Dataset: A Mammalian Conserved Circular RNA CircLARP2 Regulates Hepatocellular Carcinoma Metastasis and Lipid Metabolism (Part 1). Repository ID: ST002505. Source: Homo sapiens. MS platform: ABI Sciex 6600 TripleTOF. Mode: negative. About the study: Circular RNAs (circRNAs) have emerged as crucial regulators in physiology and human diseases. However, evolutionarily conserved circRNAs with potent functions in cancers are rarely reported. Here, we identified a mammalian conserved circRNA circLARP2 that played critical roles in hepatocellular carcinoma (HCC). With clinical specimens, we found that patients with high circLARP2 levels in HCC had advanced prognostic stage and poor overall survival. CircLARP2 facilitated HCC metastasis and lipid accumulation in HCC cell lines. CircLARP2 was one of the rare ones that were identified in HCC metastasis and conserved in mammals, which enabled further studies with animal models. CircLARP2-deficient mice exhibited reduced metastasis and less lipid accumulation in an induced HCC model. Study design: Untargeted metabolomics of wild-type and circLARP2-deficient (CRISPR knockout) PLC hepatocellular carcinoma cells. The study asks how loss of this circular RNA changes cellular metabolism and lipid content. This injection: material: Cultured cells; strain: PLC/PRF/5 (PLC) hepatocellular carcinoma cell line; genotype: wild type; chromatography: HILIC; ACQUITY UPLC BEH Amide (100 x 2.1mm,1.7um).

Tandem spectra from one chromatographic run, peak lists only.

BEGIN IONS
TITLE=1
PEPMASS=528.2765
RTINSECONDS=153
44.9983 33
192.0416 33
196.0325 33
242.0355 33
281.2394 33
282.2347 33
303.2215 100
528.2800 33
END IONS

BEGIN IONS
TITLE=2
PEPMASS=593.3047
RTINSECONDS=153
62.9638 33
250.0537 33
259.2421 33
282.2418 33
303.2361 100
END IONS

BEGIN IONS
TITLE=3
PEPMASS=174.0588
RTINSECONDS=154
114.9355 100
128.0538 50
END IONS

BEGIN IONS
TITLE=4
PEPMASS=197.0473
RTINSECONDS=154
59.0128 2
61.9887 100
107.0378 2
123.0317 2
134.0485 5
134.8665 2
END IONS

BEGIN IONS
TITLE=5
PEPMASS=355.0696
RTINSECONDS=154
41.9999 20
74.0100 60
128.0077 20
146.0569 20
148.9992 20
171.0540 20
174.0478 100
192.0513 40
END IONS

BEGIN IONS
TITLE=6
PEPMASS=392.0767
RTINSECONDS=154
61.9854 50
74.0052 50
75.0119 25
174.0533 75
192.0455 100
193.0457 50
193.0594 50
204.0672 25
232.0928 25
END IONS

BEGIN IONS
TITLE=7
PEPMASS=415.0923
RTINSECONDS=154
59.0150 9
74.0052 24
113.0737 9
171.0540 14
192.0455 100
279.1719 5
337.2741 5
369.2672 5
END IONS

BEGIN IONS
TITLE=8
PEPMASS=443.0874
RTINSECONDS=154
74.0088 40
92.9276 20
113.0677 20
174.0533 20
192.0455 100
397.0339 40
END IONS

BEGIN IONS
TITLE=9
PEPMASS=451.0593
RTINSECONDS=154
61.9876 50
94.9801 25
192.0475 100
193.0555 25
288.1361 50
END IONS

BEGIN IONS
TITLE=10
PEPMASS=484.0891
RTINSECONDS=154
128.0093 100
192.0455 40
192.0591 40
289.0909 20
END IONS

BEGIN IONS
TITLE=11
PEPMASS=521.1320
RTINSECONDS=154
71.9895 20
74.0052 20
128.0093 20
171.0540 20
192.0455 100
349.0285 20
436.2829 20
485.2640 20
END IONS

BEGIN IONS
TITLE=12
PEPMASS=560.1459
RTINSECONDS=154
192.0455 100
226.0467 17
281.2559 52
289.1029 17
475.2256 17
478.3214 17
END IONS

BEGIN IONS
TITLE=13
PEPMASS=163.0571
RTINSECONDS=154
61.9931 100
125.9051 25
END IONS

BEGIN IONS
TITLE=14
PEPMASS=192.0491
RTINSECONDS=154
41.9989 2
71.9955 41
74.0076 100
91.0517 3
99.9810 2
117.0314 3
134.0452 2
177.0226 2
END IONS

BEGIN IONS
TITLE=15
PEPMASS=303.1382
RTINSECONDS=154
41.9998 67
59.0139 33
74.0076 100
110.0210 33
111.0122 33
111.0181 33
130.0843 33
152.0366 33
158.0657 33
171.0465 33
END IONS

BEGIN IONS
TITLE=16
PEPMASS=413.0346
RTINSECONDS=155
59.0128 50
92.9195 50
124.0375 50
174.0533 100
END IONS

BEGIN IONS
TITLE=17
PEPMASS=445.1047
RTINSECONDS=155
171.0576 50
192.0396 100
223.0273 50
229.0501 50
303.9411 50
311.0893 50
END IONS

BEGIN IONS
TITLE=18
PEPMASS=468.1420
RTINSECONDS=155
61.9876 20
74.0088 40
171.0539 20
192.0532 100
289.1004 20
333.0885 20
END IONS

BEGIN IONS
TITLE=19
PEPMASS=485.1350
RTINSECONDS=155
74.0088 20
128.0092 60
129.0112 20
171.0612 40
192.0435 100
193.0496 20
290.9118 20
END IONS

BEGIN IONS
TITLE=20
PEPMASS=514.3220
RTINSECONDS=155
61.9887 100
192.0454 40
345.1384 20
END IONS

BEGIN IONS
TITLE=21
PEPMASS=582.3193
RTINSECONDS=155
61.9865 33
152.9893 33
253.2098 67
255.2261 33
281.2534 33
283.2411 100
283.2695 100
327.2291 67
357.2907 33
435.2502 33
437.2635 33
478.2905 67
478.3058 33
508.2970 33
508.3287 67
508.3477 33
END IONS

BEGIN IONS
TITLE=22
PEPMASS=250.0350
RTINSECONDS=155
61.9898 40
92.0223 13
107.0378 100
119.0511 27
134.0485 40
147.0468 40
234.1114 13
END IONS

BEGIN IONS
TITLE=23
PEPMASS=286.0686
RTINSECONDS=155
61.9887 50
116.0484 50
122.0269 50
158.0551 50
204.0672 100
250.1469 100
END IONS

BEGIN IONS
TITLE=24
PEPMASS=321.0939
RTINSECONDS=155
46.9947 50
116.9311 50
116.9706 50
148.0470 100
161.9939 50
172.0422 50
277.0652 50
321.0917 50
END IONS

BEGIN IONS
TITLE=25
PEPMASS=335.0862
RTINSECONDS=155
59.0171 15
61.9920 30
74.0088 100
75.0167 15
76.0008 94
89.0237 15
117.0283 15
171.0576 15
192.0415 60
193.0496 15
263.0728 15
265.0456 30
END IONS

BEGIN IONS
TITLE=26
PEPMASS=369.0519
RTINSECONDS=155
61.9865 100
74.0027 100
163.0293 100
192.0435 100
194.0466 100
END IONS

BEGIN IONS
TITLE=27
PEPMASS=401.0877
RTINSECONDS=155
59.0128 100
111.0181 100
192.0493 50
289.0741 50
END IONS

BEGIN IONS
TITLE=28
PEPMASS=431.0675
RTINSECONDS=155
59.0117 100
61.9820 100
152.9962 100
158.0551 100
192.0396 100
250.9765 100
END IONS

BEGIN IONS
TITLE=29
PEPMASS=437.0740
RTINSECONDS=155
174.0588 100
192.0454 33
196.0443 33
END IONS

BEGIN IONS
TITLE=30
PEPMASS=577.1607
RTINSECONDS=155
74.0088 8
171.0557 5
174.0551 3
192.0493 100
289.1004 8
437.2665 3
END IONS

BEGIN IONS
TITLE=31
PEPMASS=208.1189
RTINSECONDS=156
79.9512 100
94.9828 100
END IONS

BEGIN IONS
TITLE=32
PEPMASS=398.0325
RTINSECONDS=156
227.0682 43
237.1960 14
255.2351 14
352.0406 100
END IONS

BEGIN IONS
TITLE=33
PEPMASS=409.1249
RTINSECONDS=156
72.9873 16
74.0064 16
78.9555 16
147.0417 47
152.9910 16
165.0521 100
192.9617 16
241.0680 16
352.0222 16
END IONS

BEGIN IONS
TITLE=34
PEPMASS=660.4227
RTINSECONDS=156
165.0539 29
171.0962 48
253.2165 19
281.2535 51
506.3063 10
660.4201 100
END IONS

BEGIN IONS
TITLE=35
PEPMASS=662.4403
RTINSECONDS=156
141.0151 9
171.0980 28
171.1109 9
199.1255 9
199.1374 19
227.2164 19
255.2216 19
255.2374 19
269.2507 9
281.2511 28
283.2601 19
480.2932 9
506.3127 9
508.3255 9
660.4201 46
660.4454 28
660.5032 19
662.4366 100
END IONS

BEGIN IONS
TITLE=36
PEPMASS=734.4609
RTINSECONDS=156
59.0161 7
171.1035 13
185.1108 3
199.1334 7
227.2016 3
255.2216 7
281.2535 10
282.2346 3
283.2624 3
329.2351 3
396.1663 3
480.3116 3
508.3445 3
615.3425 3
660.4129 100
660.4815 7
660.5104 10
661.4063 3
661.4460 7
662.4294 10
662.4655 7
663.4134 3
674.4030 10
674.4614 3
675.3776 3
675.4397 3
END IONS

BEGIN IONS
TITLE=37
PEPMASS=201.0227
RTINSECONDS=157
61.9876 100
END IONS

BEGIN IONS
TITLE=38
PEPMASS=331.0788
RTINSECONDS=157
87.0029 50
147.0468 50
185.1663 50
258.9232 100
END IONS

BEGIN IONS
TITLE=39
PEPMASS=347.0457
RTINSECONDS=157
61.9909 100
110.0240 100
164.0302 100
END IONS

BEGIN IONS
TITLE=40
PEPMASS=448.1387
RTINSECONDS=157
61.9865 50
61.9953 25
158.0409 25
158.0568 25
192.0474 25
204.0652 100
391.0370 25
END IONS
